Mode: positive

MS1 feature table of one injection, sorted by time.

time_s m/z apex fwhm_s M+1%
597 155.009 2.8e1 5 -
597 186.965 2.7e1 5 -
598 140.993 1.4e1 6 -
598 145.956 9.4e0 5 -
599 446.264 1.7e1 3 -
599 117.968 8.1e0 5 -
600 101.077 1.3e1 6 -
601 155.003 2.6e1 4 -
601 113.020 9.9e0 4 -
601 145.931 9.3e0 5 -
602 110.022 3.2e1 46 -
602 183.081 1.8e1 3 -
603 201.014 2.2e1 2 -
603 100.015 1.2e1 6 -
603 169.982 1.1e1 4 -
604 130.969 2.9e1 4 -
604 154.999 2.2e1 5 -
604 101.072 9.7e0 5 -
604 112.962 1.3e1 7 -
604 112.523 1.2e1 9 -
605 130.973 3.2e1 8 -
606 102.095 1.8e1 7 -
606 130.012 9.1e0 6 -
607 128.959 3.7e1 12 -
607 185.990 1.0e1 4 -
607 295.229 8.1e0 5 -
608 111.986 2.2e1 10 -
608 112.521 1.4e1 10 -
608 416.212 8.1e0 6 -
609 368.154 3.1e1 8 -
609 366.663 1.1e1 3 -
609 293.223 9.7e0 4 -
609 360.321 2.1e1 7 -
609 704.347 1.5e1 5 -
610 367.161 5.6e1 4 -
610 571.253 1.5e1 5 -
610 261.231 4.6e1 10 27
610 705.340 1.6e1 3 -
610 159.969 1.1e1 8 -
610 262.232 9.1e0 6 -
611 366.155 4.1e1 6 -
611 677.382 3.5e1 5 -
612 367.153 5.5e1 6 -
612 700.367 3.3e1 7 -
612 575.269 1.1e1 4 -
612 704.830 9.1e0 5 -
613 112.525 7.1e0 5 -
613 158.970 5.6e1 14 -
614 358.172 1.0e1 4 -
614 733.300 1.0e1 7 -
614 831.213 8.1e0 5 -
616 368.160 2.7e1 10 -
616 101.075 9.1e0 7 -
616 346.305 3.0e1 5 -
616 367.663 1.9e1 6 -
617 354.279 4.9e1 5 -
617 498.328 2.6e1 8 -
618 677.391 2.0e1 7 -
618 477.290 4.7e1 12 -
618 184.994 1.6e1 3 -
619 186.959 1.9e1 4 -
619 243.222 1.0e1 5 -
619 135.121 8.1e0 3 -
621 111.986 8.1e0 3 -
622 111.524 2.2e1 26 -
622 169.981 1.5e1 4 -
623 346.297 2.4e1 4 -
623 139.990 2.2e1 4 -
623 660.391 2.1e1 4 -
623 158.007 1.1e1 5 -
623 154.998 2.6e1 7 -
623 366.158 2.6e1 5 -
623 201.016 1.8e1 3 -
624 360.322 1.3e1 6 -
624 182.988 3.0e1 13 -
624 452.252 1.7e1 7 -
624 617.260 1.2e1 3 -
624 117.975 7.1e0 4 -
625 186.964 2.9e1 6 -
625 110.025 2.0e1 5 -
626 705.345 3.8e1 9 -
626 498.321 2.6e1 6 -
626 367.660 2.5e1 8 -
626 336.269 2.4e1 6 -
626 618.275 8.1e0 7 -
626 696.397 1.8e1 3 -
627 515.330 2.9e1 6 -
627 701.352 2.6e1 9 -
627 112.522 1.2e1 14 -
627 705.833 2.8e1 4 -
627 155.001 2.5e1 7 -
628 158.967 4.9e1 12 -
628 569.247 2.2e1 10 -
628 102.095 1.9e1 6 -
628 128.958 3.2e1 20 -
628 677.375 3.1e1 6 -
628 779.325 1.0e1 4 -
629 704.843 1.8e1 2 -
629 577.294 1.4e1 6 -
630 677.389 3.8e1 6 -
630 368.156 3.7e1 8 -
630 678.402 9.1e0 4 -
630 540.310 8.1e0 10 -
630 571.246 2.3e1 6 -
630 110.024 2.0e1 4 -
630 715.347 9.1e0 4 -
631 366.658 1.5e1 6 -
631 159.975 8.1e0 7 -
631 772.294 7.1e0 4 -
631 733.296 2.1e1 5 -
631 184.992 1.4e1 8 -
632 115.969 1.8e1 6 -
632 112.964 1.3e1 5 -
632 458.269 1.0e1 4 -
632 158.008 9.9e0 3 -
632 366.374 7.1e0 5 -
633 100.512 2.8e1 38 -
633 111.523 1.8e1 11 -
633 143.967 1.6e1 4 -
633 458.282 8.1e0 4 -
634 241.891 1.8e1 5 -
634 412.221 1.6e1 4 -
635 354.281 5.0e1 4 -
635 158.966 4.8e1 16 -
635 201.012 2.4e1 6 -
635 140.999 1.5e1 4 -
636 492.278 4.5e1 11 -
637 731.301 3.7e1 5 -
637 243.215 8.1e0 10 -
637 660.337 8.0e0 4 -
637 335.269 5.6e1 13 -
637 112.518 1.5e1 7 -
638 113.970 4.4e1 6 -
638 478.299 1.4e1 4 -
639 139.990 3.1e1 9 -
639 701.338 1.2e1 4 -
639 142.999 1.0e1 4 -
640 452.257 2.3e1 6 -
640 201.016 2.2e1 9 -
640 515.335 1.3e1 6 -
641 731.291 3.0e1 3 -
641 700.374 2.3e1 6 -
641 112.955 7.1e0 5 -
642 112.523 1.3e1 14 -
642 185.991 9.0e0 5 -
642 286.627 1.0e1 6 -
643 111.523 2.2e1 12 -
643 201.011 1.8e1 4 -
644 169.987 1.1e1 6 -
644 701.327 1.4e1 4 -
644 100.015 8.1e0 8 -
645 241.895 1.8e1 5 -
645 102.094 1.6e1 11 -
645 128.957 3.0e1 9 -
645 186.964 2.7e1 3 -
645 458.281 8.1e0 5 -
646 595.295 3.0e1 5 -
646 695.411 2.7e1 5 -
647 115.970 2.3e1 14 -
647 367.149 2.1e1 3 -
647 368.157 1.4e1 6 -
647 141.002 1.4e1 5 -
647 659.375 1.1e1 6 -
648 577.285 2.7e1 9 -
648 113.025 1.2e1 5 -
648 130.972 1.6e1 10 -
648 494.332 1.1e1 4 -
649 477.293 3.7e1 4 -
649 468.324 1.1e1 3 -
649 142.964 1.0e1 6 -
649 140.960 8.1e0 9 -
650 154.995 2.9e1 5 -
650 201.018 2.1e1 5 -
651 477.299 4.0e1 9 -
651 140.999 1.8e1 9 -
651 139.988 3.3e1 7 -
651 182.989 3.1e1 3 -
651 578.273 1.1e1 5 -
652 158.969 4.4e1 4 -
652 184.991 2.3e1 5 -
652 243.893 7.1e0 4 -
653 156.993 7.3e0 8 -
653 111.522 2.3e1 5 -
656 492.282 1.1e1 3 -
657 201.012 1.9e1 9 -
657 300.981 1.3e1 6 -
657 258.878 7.6e0 3 -
658 487.253 4.9e1 10 27
658 139.995 3.0e1 11 -
658 558.177 2.5e1 5 -
659 143.965 2.7e1 15 -
659 241.890 1.5e1 4 -
659 366.381 1.1e1 6 -
660 184.995 1.7e1 4 -
660 701.385 9.1e0 3 -
660 112.959 7.1e0 5 -
661 366.373 1.2e1 5 -
661 696.440 1.1e1 4 -
661 229.054 8.0e0 4 -
662 506.267 2.3e1 11 -
